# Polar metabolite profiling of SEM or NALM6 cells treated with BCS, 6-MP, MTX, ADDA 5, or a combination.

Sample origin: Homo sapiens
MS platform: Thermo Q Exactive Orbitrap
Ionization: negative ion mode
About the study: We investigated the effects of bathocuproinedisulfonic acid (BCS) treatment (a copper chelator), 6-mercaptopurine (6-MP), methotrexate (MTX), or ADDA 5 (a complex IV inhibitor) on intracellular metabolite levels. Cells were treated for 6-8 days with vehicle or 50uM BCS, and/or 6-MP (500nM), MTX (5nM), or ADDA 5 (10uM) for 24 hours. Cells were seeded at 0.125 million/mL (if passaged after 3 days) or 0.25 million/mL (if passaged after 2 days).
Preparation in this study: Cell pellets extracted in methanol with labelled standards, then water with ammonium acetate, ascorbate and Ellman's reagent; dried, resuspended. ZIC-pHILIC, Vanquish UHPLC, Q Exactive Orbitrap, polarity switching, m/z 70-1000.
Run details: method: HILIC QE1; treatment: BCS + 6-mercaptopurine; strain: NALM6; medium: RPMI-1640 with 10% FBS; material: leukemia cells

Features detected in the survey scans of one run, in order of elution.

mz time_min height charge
565.049 10.17 6.2e5 -
75.009 10.21 6.8e6 -
426.955 10.21 4.7e6 -
393.013 10.21 4.4e6 -
127.004 10.21 3.7e6 -
156.030 10.21 3.7e6 1
306.986 10.21 3.6e6 1
106.996 10.21 3.3e6 1
505.989 10.21 3.0e6 1
257.982 10.21 2.2e6 1
351.038 10.21 2.0e6 -
191.020 10.21 1.9e6 -
415.038 10.21 1.8e6 1
228.997 10.21 1.7e6 1
407.028 10.21 1.6e6 -
456.994 10.21 1.6e6 -
437.019 10.21 1.5e6 -
332.063 10.21 1.5e6 1
80.965 10.21 1.4e6 -
155.000 10.21 1.4e6 1
578.961 10.21 1.4e6 -
379.033 10.21 1.3e6 -
335.074 10.21 1.2e6 1
365.084 10.21 1.2e6 1
211.002 10.21 1.2e6 -
88.004 10.21 1.2e6 -
302.052 10.21 1.2e6 1
209.019 10.21 1.0e6 -
307.048 10.21 9.8e5 -
185.009 10.21 9.7e5 -
279.053 10.21 9.1e5 -
183.971 10.21 8.9e5 -
192.964 10.21 8.6e5 -
335.017 10.21 8.1e5 1
161.009 10.21 7.1e5 -
227.961 10.21 7.1e5 -
188.020 10.21 6.7e5 -
104.035 10.21 6.3e5 -
382.966 10.21 6.3e5 -
362.052 10.21 6.0e5 1
381.982 10.21 6.0e5 -
176.020 10.21 5.8e5 -
83.025 10.21 5.7e5 -
207.005 10.21 5.7e5 -
200.020 10.21 5.7e5 -
402.996 10.21 5.7e5 -
86.025 10.21 5.5e5 -
98.025 10.21 5.5e5 -
76.970 10.21 5.5e5 -
350.976 10.21 5.5e5 -
458.041 10.21 5.3e5 1
95.980 10.21 5.3e5 -
576.031 10.21 5.3e5 1
71.014 10.21 5.2e5 -
172.958 10.21 5.1e5 -
350.042 10.21 5.1e5 -
366.069 10.21 5.1e5 -
338.074 10.21 5.0e5 -
310.989 10.21 5.0e5 -
602.988 10.21 5.0e5 -
229.977 10.21 5.0e5 -
198.004 10.21 4.9e5 -
362.085 10.21 4.9e5 -
83.014 10.21 4.6e5 -
426.023 10.21 4.6e5 1
280.029 10.21 4.6e5 -
129.031 10.24 7.1e5 -
73.017 10.29 1.2e6 -
357.971 10.37 5.4e6 1
306.986 10.37 2.9e6 -
393.013 10.37 1.8e6 -
426.955 10.37 1.7e6 -
257.982 10.37 1.5e6 1
351.038 10.37 1.5e6 -
407.028 10.37 1.2e6 1
228.997 10.37 9.7e5 -
201.052 10.37 9.4e5 -
379.033 10.37 8.2e5 -
404.029 10.37 7.5e5 -
335.017 10.37 7.4e5 1
415.038 10.37 6.9e5 1
302.052 10.37 6.5e5 -
308.979 10.37 6.4e5 -
341.073 10.37 5.9e5 1
350.042 10.37 4.6e5 -
174.017 10.45 5.9e5 -
129.020 10.48 5.6e6 1
175.025 10.51 7.2e6 1
94.981 10.51 6.8e6 -
334.011 10.51 4.9e6 1
306.986 10.51 3.6e6 -
127.004 10.51 3.5e6 1
138.020 10.51 3.0e6 1
106.996 10.51 3.0e6 1
75.009 10.51 2.8e6 -
357.971 10.51 2.8e6 1
163.025 10.51 2.4e6 -
123.999 10.51 2.4e6 1
111.009 10.51 2.1e6 -
88.988 10.51 2.0e6 -
